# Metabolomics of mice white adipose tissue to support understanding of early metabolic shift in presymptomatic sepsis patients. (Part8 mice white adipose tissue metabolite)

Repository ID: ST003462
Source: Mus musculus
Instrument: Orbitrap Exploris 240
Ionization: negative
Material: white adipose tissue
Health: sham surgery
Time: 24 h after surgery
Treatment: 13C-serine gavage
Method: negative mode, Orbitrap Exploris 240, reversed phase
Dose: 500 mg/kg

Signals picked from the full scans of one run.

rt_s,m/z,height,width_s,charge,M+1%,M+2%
61,158.978,5.1e6,3,1,12,14
61,272.959,2.3e6,3,1,28,27
61,146.961,2.3e6,3,1,2,-
61,130.984,2.2e6,3,1,12,15
61,288.936,1.9e6,3,1,17,14
61,402.917,4.9e5,3,1,28,26
62,304.909,4.4e5,5,1,26,26
65,112.986,1.7e7,3,1,2,-
65,164.957,2.9e6,3,-,-,-
65,248.960,2.8e6,3,-,-,-
65,264.934,2.8e6,3,-,-,-
65,180.973,1.9e6,3,1,2,-
65,332.922,1.4e6,3,-,-,-
65,254.926,1.1e6,3,-,-,-
65,196.947,9.4e5,3,-,-,-
65,316.948,8.5e5,3,-,-,-
65,416.883,7.5e5,3,-,-,-
66,96.970,1.1e7,3,-,-,-
66,180.931,1.1e6,3,-,-,-
66,155.874,8.7e5,3,-,-,-
66,157.872,6.0e5,3,-,-,-
66,102.957,1.4e6,3,-,-,-
66,140.012,1.3e6,3,-,-,-
66,132.868,8.6e5,4,-,-,-
66,273.038,8.1e5,3,-,-,-
67,259.022,2.4e6,5,1,8,-
67,92.928,1.4e6,3,-,-,-
67,94.925,8.4e5,3,-,-,-
68,197.808,7.7e7,3,1,2,47
68,195.811,6.3e7,3,1,2,-
68,160.842,1.5e7,5,-,-,-
68,162.839,1.5e7,5,-,-,-
68,164.836,4.8e6,5,-,-,-
68,225.062,2.6e6,4,1,8,-
68,202.079,2.0e6,3,1,13,-
68,134.865,1.5e6,7,-,-,-
68,104.035,1.1e6,3,1,6,-
68,179.056,9.7e5,4,-,-,-
68,181.966,9.1e5,3,-,-,-
68,171.006,7.2e5,3,-,-,-
